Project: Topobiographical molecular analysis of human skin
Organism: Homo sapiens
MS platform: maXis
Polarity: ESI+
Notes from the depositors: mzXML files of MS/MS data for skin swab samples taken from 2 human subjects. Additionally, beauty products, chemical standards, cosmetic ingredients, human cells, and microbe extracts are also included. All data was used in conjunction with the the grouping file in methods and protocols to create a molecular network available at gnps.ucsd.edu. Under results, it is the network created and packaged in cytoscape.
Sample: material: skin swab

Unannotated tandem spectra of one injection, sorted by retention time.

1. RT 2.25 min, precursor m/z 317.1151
149.059	100
209.079	69
194.058	63
263.090	56
227.090	55
197.080	51
251.090	41
281.100	30
105.032	28
150.065	18
152.047	16
219.104	16
235.096	16
151.039	16
178.063	14
195.061	14
182.056	14
223.096	13
210.081	12
198.084	12
167.075	12
185.079	11

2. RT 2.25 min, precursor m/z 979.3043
501.158	100
502.163	22
185.077	11
496.199	11
503.162	7
182.064	6
533.089	6
480.180	6
263.086	6
343.090	6
197.084	5
267.014	5
411.941	5
187.110	5
223.094	5
421.120	5
479.170	5
802.570	5
288.941	5
349.133	5
439.154	5
474.200	5

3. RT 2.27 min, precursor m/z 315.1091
149.059	100
150.062	27
105.033	14
281.099	12
135.044	9
194.057	9
197.079	8
209.081	8
263.090	8
151.038	8
196.030	7
220.213	7
167.071	7
273.189	7
278.048	7
179.033	6
106.033	6
215.089	6
266.082	6
281.977	6
233.071	6
253.151	6

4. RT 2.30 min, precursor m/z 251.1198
135.079	100
249.108	95
217.132	73
222.079	71
161.058	66
231.072	66
243.105	66
193.022	63
209.962	63
229.042	63
233.040	63
193.154	61
233.064	61
237.032	61
105.031	59
171.075	59
204.061	59
231.120	59
151.080	54
188.076	54
196.094	54
233.219	54

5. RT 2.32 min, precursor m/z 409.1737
292.153	100
393.142	87
299.103	83
179.095	80
198.076	80
223.086	73
321.061	73
345.144	73
159.116	70
209.074	70
228.206	70
268.077	70
139.038	67
171.093	67
173.012	67
227.093	67
256.076	67
366.142	67
370.105	67
184.076	63
192.081	63
221.083	63

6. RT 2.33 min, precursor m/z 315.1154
149.059	100
105.032	16
150.064	12
112.998	12
283.153	9
119.058	7
250.073	7
232.097	7
263.904	6
286.070	6
201.081	6
251.033	6
281.165	6
179.048	6
183.083	6
305.098	6
313.179	6
139.108	5
206.965	5
225.040	5
235.093	5
265.135	5

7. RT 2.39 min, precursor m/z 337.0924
257.246	100
335.149	100
207.034	97
182.053	87
220.240	83
109.097	77
333.052	77
168.072	73
181.049	73
223.084	73
105.034	70
177.087	70
273.058	70
284.038	70
195.096	67
235.048	67
262.076	67
287.081	67
178.051	63
261.079	63
315.143	63
335.174	63

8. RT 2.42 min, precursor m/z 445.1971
265.144	100
266.147	26
156.094	22
247.130	20
147.082	16
105.068	16
193.082	14
243.049	13
141.066	12
215.130	10
294.066	10
92.058	10
283.155	9
113.093	9
110.972	9
131.092	9
144.090	9
162.138	9
199.111	9
201.124	9
213.105	9
258.132	9

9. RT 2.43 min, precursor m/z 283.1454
281.134	100
265.141	59
125.093	41
117.091	33
105.029	30
243.230	30
268.078	30
247.241	30
139.110	29
187.109	28
275.069	25
107.083	24
140.085	22
215.194	21
97.066	21
109.061	21
121.101	21
134.029	21
251.089	21
193.082	20
247.067	19
159.138	19

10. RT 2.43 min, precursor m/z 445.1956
265.143	100
247.132	24
266.147	12
229.114	11
145.102	10
171.117	10
193.087	9
173.134	8
342.144	8
158.070	7
217.121	7
367.132	7
427.225	7
128.064	6
172.093	6
349.193	6
199.149	6
213.118	6
281.126	6
288.123	6
95.046	6
147.081	6

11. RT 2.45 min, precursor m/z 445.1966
265.143	100
247.131	22
266.145	17
217.121	6
172.089	5
229.114	5
218.126	5
105.070	5
119.083	4
147.079	4
191.065	4
193.086	4
163.073	4
131.083	4
141.068	4
235.131	3
248.134	3
199.111	3

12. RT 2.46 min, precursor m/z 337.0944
141.056	100
120.084	69
222.079	64
129.020	62
258.257	60
240.033	57
276.208	57
150.060	55
295.042	55
123.078	52
177.008	52
309.136	52
149.131	50
319.126	50
151.006	48
319.094	48
335.155	48
165.090	45
197.087	45
213.215	45
253.037	45

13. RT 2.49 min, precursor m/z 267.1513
267.155	100
249.110	53
173.058	24
250.116	14
161.094	13
265.142	12
128.064	12
209.113	11
265.103	11
240.129	9
141.066	9
170.080	9
215.016	9
249.142	9
121.029	9
157.064	9
105.034	8
245.071	8
97.028	8
163.108	8
183.087	8
205.082	8

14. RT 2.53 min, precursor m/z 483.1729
181.046	100
316.132	66
325.096	66
138.063	56
315.120	55
137.059	52
267.159	52
246.077	47
205.093	45
167.070	44
209.116	44
394.116	44
138.029	42
212.036	42
221.064	42
338.099	42
413.152	42
165.052	40
176.064	40
209.096	40
167.029	39
182.048	39

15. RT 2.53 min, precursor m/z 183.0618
123.044	100
155.070	31
181.050	26
151.039	18
140.044	17
153.053	14
159.967	14
165.052	13
173.044	10
168.072	10
147.048	9
154.067	9
112.042	9
121.102	8
124.992	8
165.090	8
135.083	8
137.057	8
122.035	7
124.080	7
126.027	7
148.031	7

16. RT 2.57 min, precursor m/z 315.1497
149.059	100
105.033	24
297.147	24
150.063	20
295.076	15
211.074	11
177.096	10
299.128	10
151.035	10
281.137	9
279.137	9
304.800	8
234.122	8
199.070	8
276.013	7
141.054	7
225.092	7
237.093	7
219.008	6
238.111	6
278.141	6
163.027	6

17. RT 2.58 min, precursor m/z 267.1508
249.111	100
265.140	61
250.113	41
209.120	36
231.124	32
221.152	22
205.083	21
116.062	19
115.050	18
207.101	14
265.101	14
127.072	14
173.059	14
131.051	13
173.094	13
205.119	13
191.065	12
233.162	11
213.116	11
122.040	10
153.093	10
158.087	10

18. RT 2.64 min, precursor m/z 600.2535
249.112	100
267.122	68
250.113	32
265.105	25
187.073	21
268.131	20
175.071	18
159.076	17
235.094	17
219.098	17
286.133	16
203.065	16
353.186	15
205.086	15
251.125	15
231.097	14
204.079	14
189.089	14
199.059	12
147.053	11
215.971	11
338.112	11

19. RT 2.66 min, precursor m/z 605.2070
365.133	100
603.211	60
251.119	52
250.110	45
602.714	41
249.111	38
267.155	37
291.113	36
337.102	36
473.161	25
220.116	24
221.081	24
265.055	24
194.089	23
199.093	23
100.972	22
225.147	22
329.148	22
520.168	22
523.183	22
528.668	22
173.101	21

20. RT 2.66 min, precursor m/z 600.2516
249.111	100
267.122	42
250.115	13
187.072	12
268.124	11
251.126	11
159.079	8
189.091	8
190.063	6
205.083	5
131.083	5
234.085	5
161.093	4
204.077	4
219.102	4
252.124	4
133.048	4
265.106	4
401.158	4
337.107	3
285.129	3
367.189	3

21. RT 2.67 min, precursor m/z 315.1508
279.137	100
149.059	48
211.076	37
280.139	24
105.033	18
225.089	15
237.095	13
199.074	9
212.076	9
297.146	8
115.053	8
116.055	8
131.050	7
241.087	7
181.047	6
128.059	6
281.142	6
161.093	6
210.066	6
105.068	5
253.121	5
188.071	5

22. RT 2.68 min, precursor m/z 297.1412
257.246	100
275.256	30
279.135	21
240.238	15
267.099	15
211.072	14
233.095	13
107.050	11
258.256	11
199.076	11
288.096	11
297.141	11
122.062	10
144.058	9
123.050	9
239.233	9
125.060	9
137.059	9
247.089	9
131.047	8
136.123	8
248.087	8

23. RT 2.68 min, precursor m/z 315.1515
149.059	100
279.138	77
211.072	29
105.034	28
150.063	21
280.167	15
209.118	14
280.136	13
237.089	12
105.071	11
225.093	11
297.153	11
110.092	9
106.035	8
196.030	8
199.090	8
142.083	8
144.059	8
115.057	8
133.064	8
159.116	8
210.118	8

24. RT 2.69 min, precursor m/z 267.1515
249.109	100
265.139	56
205.083	21
189.126	18
265.101	18
159.079	15
181.043	15
217.082	15
189.091	14
249.146	14
129.066	12
251.121	12
148.045	11
121.066	11
188.067	11
222.146	11
190.069	10
219.049	10
153.039	10
246.046	10
157.027	10
173.056	10

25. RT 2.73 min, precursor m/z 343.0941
163.075	100
181.049	95
105.034	39
137.056	21
199.058	19
325.090	17
164.080	14
297.099	13
299.091	13
177.090	12
182.048	11
132.064	11
327.048	9
327.088	9
122.042	9
181.119	9
189.127	9
241.138	9
324.171	9
105.068	8
108.017	8
139.012	8

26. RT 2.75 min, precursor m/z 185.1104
185.114	100
149.098	14
160.076	11
167.110	10
123.041	10
183.102	9
143.995	8
141.957	8
145.066	7
121.101	6
141.089	6
155.069	6
169.133	6
151.070	5
179.058	5
182.109	5
119.092	5
165.090	5
105.941	5
113.965	5
137.094	5
139.110	5

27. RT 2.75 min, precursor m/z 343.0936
163.075	100
181.050	82
325.089	36
105.032	35
199.058	29
341.157	20
300.066	18
137.060	17
164.080	15
153.050	14
295.122	12
183.033	12
193.088	12
97.069	11
248.021	10
299.096	10
181.078	9
279.055	9
131.101	9
135.051	9
158.110	9
183.058	9

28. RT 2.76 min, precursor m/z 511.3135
267.156	100
181.050	42
199.061	21
268.158	19
265.137	18
284.155	13
403.670	10
245.068	10
343.100	10
344.097	10
140.046	9
307.149	9
119.082	9
142.976	9
325.091	9
266.144	8
163.144	8
167.072	8
196.094	8
237.995	8
313.081	8
399.077	8

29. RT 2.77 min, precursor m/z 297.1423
257.245	100
279.137	53
275.258	27
239.234	26
258.250	19
103.075	15
211.075	15
237.088	15
251.108	14
235.078	12
258.084	11
193.049	11
281.144	11
261.125	10
181.051	10
107.051	10
129.067	9
194.066	9
131.111	9
153.068	9
190.077	9
280.132	8

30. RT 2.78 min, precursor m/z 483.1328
181.049	100
137.060	20
231.065	20
182.051	17
325.091	14
151.038	13
343.093	12
344.103	12
153.056	11
154.063	11
140.047	10
249.079	10
148.082	10
171.064	10
265.102	10
377.262	9
107.051	9
222.058	8
264.075	8
123.043	8
189.053	8
191.024	8

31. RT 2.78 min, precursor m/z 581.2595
267.155	100
337.102	18
579.197	16
167.071	12
268.156	10
364.094	9
365.136	8
552.216	8
301.095	8
143.078	7
250.114	7
323.150	7
331.229	7
151.028	7
195.063	7
269.081	7
329.152	7
205.082	6
266.115	6
285.127	6
339.164	6
419.149	6

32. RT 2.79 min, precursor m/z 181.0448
163.132	100
161.059	60
107.071	59
179.068	59
153.055	57
147.043	42
145.015	36
160.074	36
171.063	33
108.020	26
178.982	26
94.062	22
159.042	22
165.096	22
101.094	20
175.071	20
123.004	19
137.017	19
142.066	19
150.066	19
162.064	19
179.116	19

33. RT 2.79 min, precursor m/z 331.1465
149.059	100
105.033	31
163.074	30
313.138	22
122.037	21
287.123	19
189.088	17
151.073	15
152.058	15
197.114	15
255.098	14
167.082	13
269.074	13
150.060	12
203.079	11
94.041	11
183.085	11
214.070	11
225.084	11
273.107	11
277.119	11
277.067	10

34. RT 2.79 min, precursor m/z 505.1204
267.152	100
181.050	92
211.170	59
195.191	48
213.187	42
226.109	42
503.147	42
218.080	39
402.696	38
233.119	36
374.152	36
418.114	36
201.002	35
205.093	35
209.155	35
251.124	35
281.820	35
366.222	35
443.092	35
110.972	33
177.158	33
255.005	33

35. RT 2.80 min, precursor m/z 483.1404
181.049	100
182.054	17
231.064	15
267.159	12
199.057	11
325.089	11
137.058	10
153.057	9
343.103	9
325.117	7
241.065	7
183.057	6
283.084	6
108.019	6
203.066	6
115.053	5
171.067	5
105.032	5
137.024	5
159.074	5
249.076	5
298.110	5

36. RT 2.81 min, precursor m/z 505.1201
267.157	100
181.049	75
213.184	67
243.030	51
237.006	47
351.066	47
137.127	46
141.068	44
363.128	44
371.212	44
452.228	44
192.144	42
197.126	42
265.104	42
326.114	42
503.126	42
94.035	40
185.119	40
341.137	40
132.075	39
137.101	39
243.157	39

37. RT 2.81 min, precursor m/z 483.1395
181.049	100
343.101	26
231.066	21
182.050	14
151.038	13
153.054	13
267.159	12
137.060	12
222.068	9
284.082	9
199.060	8
283.081	8
286.110	7
327.128	7
241.067	7
284.161	6
178.994	6
235.209	6
325.087	6
170.992	6
249.073	6
265.080	6

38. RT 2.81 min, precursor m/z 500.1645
181.049	100
337.103	36
343.099	31
325.087	19
283.103	11
199.060	10
182.051	10
338.112	9
498.202	9
184.057	9
381.079	9
453.366	8
163.152	8
209.033	8
308.106	8
151.043	7
238.066	7
195.010	7
279.143	7
187.109	7
251.156	7
255.018	7

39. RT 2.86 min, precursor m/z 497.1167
181.048	100
337.104	25
343.102	25
199.058	19
325.091	15
182.052	14
267.153	12
153.056	11
137.058	9
183.061	9
167.071	7
347.111	7
338.108	6
481.165	5
239.085	4
272.103	4
424.099	4
171.071	4
268.164	4
281.145	4
140.045	4
297.153	4

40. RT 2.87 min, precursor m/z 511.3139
267.155	100
181.047	16
268.158	11
137.060	9
233.089	8
249.141	7
167.070	5
343.101	5
317.140	5
182.054	4
509.310	4
391.095	4
108.020	4
167.029	4
271.097	3
346.701	3
123.010	3
127.038	3
197.081	3
214.053	3
223.068	3
241.112	3

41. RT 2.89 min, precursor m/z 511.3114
267.154	100
181.050	20
268.161	16
137.059	11
153.053	10
273.111	8
321.114	8
151.043	8
301.097	7
300.152	6
134.068	6
165.059	6
167.072	6
445.254	6
266.141	5
167.029	5
173.073	5
177.054	5
198.087	5
251.067	5
343.099	5
429.142	5

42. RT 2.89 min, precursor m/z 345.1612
185.114	100
163.074	65
137.059	29
105.033	20
181.050	19
133.065	13
263.106	11
105.071	10
164.077	10
327.162	10
131.049	9
295.133	9
186.116	8
106.037	7
191.030	6
281.084	6
296.132	6
121.066	6
189.085	6
108.057	6
143.109	6
159.116	6

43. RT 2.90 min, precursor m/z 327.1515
285.277	100
133.064	47
137.060	34
163.073	31
286.283	26
303.290	23
295.131	20
304.288	17
325.166	17
122.036	16
267.272	16
241.087	16
325.200	14
291.101	13
301.130	12
268.266	11
120.080	11
279.107	11
296.134	11
309.103	11
162.069	10
201.182	10

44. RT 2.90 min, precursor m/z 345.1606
163.074	100
185.114	48
137.059	44
105.032	16
181.053	15
263.102	14
133.065	12
122.035	10
295.131	10
327.084	9
94.041	8
103.053	8
305.122	8
131.049	8
164.077	8
145.063	8
151.075	8
175.075	8
165.085	7
327.158	7
199.064	7
138.062	6

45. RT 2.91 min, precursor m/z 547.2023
365.137	100
181.053	90
545.206	74
267.158	72
268.077	72
291.114	64
545.265	64
327.157	62
343.196	58
301.107	56
324.107	56
235.130	52
388.050	52
454.175	52
539.493	52
544.706	52
185.127	50
209.077	50
285.138	50
532.159	50
93.068	48
111.043	48

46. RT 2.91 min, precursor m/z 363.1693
137.059	100
122.037	48
163.074	37
295.131	32
133.065	23
327.156	22
94.040	19
131.050	17
282.096	17
98.975	16
164.077	16
203.104	14
188.079	14
138.063	12
139.068	12
165.091	9
119.049	9
148.079	9
235.114	9
238.072	9
160.056	8
189.100	8

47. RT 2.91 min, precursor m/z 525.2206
137.059	100
327.160	76
295.132	33
181.049	27
345.168	26
328.159	23
122.035	23
365.132	23
163.072	15
267.157	12
343.101	11
164.077	10
131.046	10
341.141	10
346.174	10
138.064	9
121.063	9
189.091	9
133.062	8
151.075	8
296.132	8
203.103	7

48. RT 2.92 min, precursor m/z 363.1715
137.058	100
163.074	89
164.078	41
133.064	38
128.062	31
295.136	23
131.048	22
327.156	22
263.109	20
328.158	19
103.053	18
102.046	17
95.079	17
146.092	17
272.191	17
105.069	16
208.203	16
301.111	16
121.062	16
179.069	16
189.089	16
212.169	16

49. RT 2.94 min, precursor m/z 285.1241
283.147	100
201.180	77
123.078	73
269.097	70
247.242	61
283.132	61
109.068	55
99.044	52
267.089	50
267.156	50
107.089	46
249.146	46
139.111	45
165.088	45
247.126	45
89.058	43
195.102	43
251.122	43
261.042	43
268.266	43
97.098	41
101.056	41

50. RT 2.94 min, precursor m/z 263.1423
227.127	100
245.138	87
209.153	58
189.110	45
171.100	34
125.095	25
205.083	23
227.166	23
228.133	22
173.060	17
261.136	15
145.062	14
229.144	14
210.150	14
190.060	12
217.079	12
191.141	11
246.147	11
247.139	11
135.080	11
128.060	10
235.099	10

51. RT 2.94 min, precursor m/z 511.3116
267.155	100
268.158	23
181.048	18
315.122	8
360.103	5
167.034	5
303.082	5
428.154	5
153.059	5
308.102	5
318.076	5
179.000	5
325.169	5
111.047	5
253.904	5
265.084	5
287.081	5
302.043	5
508.176	5
183.063	4
211.096	4
249.058	4

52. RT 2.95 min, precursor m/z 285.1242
283.148	100
111.116	72
251.131	64
263.080	61
139.112	53
181.118	47
248.238	45
209.111	43
124.120	42
213.126	40
167.140	39
248.129	37
261.042	34
103.073	33
109.128	33
158.996	30
283.257	30
115.074	29
129.056	29
244.067	29
257.066	28
97.102	27

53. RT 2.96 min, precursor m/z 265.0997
173.058	100
205.083	83
209.111	59
249.148	58
203.070	52
217.086	52
115.053	46
128.060	45
245.133	45
190.058	44
155.060	40
218.088	40
227.125	34
229.140	33
197.114	31
207.105	30
117.070	26
127.049	26
183.066	26
236.116	26
175.044	25
193.088	25

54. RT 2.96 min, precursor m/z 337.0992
337.103	100
335.151	5
128.044	4
254.069	4
175.192	4
182.088	4
257.289	4
275.252	4
284.148	4
92.056	3
297.057	3
317.182	3
151.072	3
253.103	3
279.057	3
290.182	3
304.050	3
317.136	3
114.993	3
132.959	3
152.059	3
217.094	3

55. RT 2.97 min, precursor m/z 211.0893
177.053	100
209.079	91
211.091	37
149.058	36
191.070	33
145.028	26
192.073	20
153.054	16
147.042	16
167.064	13
193.157	13
105.032	12
103.052	12
121.064	12
120.051	11
96.090	11
133.100	10
107.052	10
184.054	10
178.058	10
194.057	10
125.985	9

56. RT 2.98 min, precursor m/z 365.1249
236.138	100
218.126	65
107.085	45
243.103	38
249.187	38
271.110	38
179.021	36
363.146	36
209.105	35
223.093	35
337.099	34
227.069	31
277.127	31
307.984	31
121.065	30
310.165	30
333.148	30
347.112	30
234.125	28
264.091	28
289.072	28
249.151	27

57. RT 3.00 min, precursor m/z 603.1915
415.159	100
197.081	88
167.067	86
263.072	82
291.115	82
365.136	71
307.146	65
109.107	59
401.159	59
154.058	57
416.250	57
121.101	55
136.987	53
589.129	53
123.048	49
181.051	49
202.061	49
293.115	49
319.122	49
331.113	49
522.174	49
145.046	47

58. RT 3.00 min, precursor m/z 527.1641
181.048	100
185.080	44
199.057	21
343.101	17
153.054	14
182.052	14
344.102	10
325.089	9
151.036	7
154.059	7
435.230	7
155.069	6
337.110	6
170.057	6
338.106	5
209.047	5
140.048	5
303.085	5
221.087	4
307.154	4
525.269	4
261.111	4

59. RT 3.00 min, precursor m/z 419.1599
205.085	100
217.084	54
235.095	47
173.059	40
190.062	39
265.106	38
383.147	37
145.063	35
167.069	28
401.155	27
330.108	22
156.056	20
206.088	18
247.094	17
223.094	15
115.054	15
117.069	13
331.117	11
402.165	10
155.058	10
203.070	10
384.154	9

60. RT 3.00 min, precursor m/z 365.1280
363.171	100
193.102	46
215.136	43
119.082	41
151.075	41
155.064	41
163.063	41
189.108	41
263.162	41
297.101	41
347.175	41
167.068	39
236.131	39
252.086	39
309.213	39
117.094	37
141.115	37
267.270	37
305.143	37
307.227	37
129.065	35
179.064	35

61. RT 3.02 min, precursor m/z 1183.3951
603.204	100
604.209	34
441.149	14
605.212	10
475.128	7
205.085	5
265.108	5
598.240	5
599.279	5
606.213	5
215.060	5
217.081	5
219.017	5
267.111	4
1183.411	4
169.047	4
251.099	4
304.057	4
400.091	4
545.192	4
602.870	4
603.148	4

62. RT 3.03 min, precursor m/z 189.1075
125.095	100
171.101	74
189.111	48
153.091	30
107.086	27
143.106	19
97.102	13
133.101	10
91.053	8
126.098	7
98.106	6
168.069	6
103.041	6
168.139	6
118.967	5
173.105	5
167.976	5
173.007	5
116.971	5
165.983	5
187.142	5
111.083	5

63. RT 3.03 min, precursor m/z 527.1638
181.049	100
185.080	32
343.100	21
153.054	16
199.061	16
182.053	13
325.093	12
337.102	11
344.111	8
200.066	7
227.060	6
301.107	6
151.041	5
183.071	5
338.109	5
283.144	5
231.093	5
263.033	4
525.259	4
95.052	4
431.152	4
142.078	4
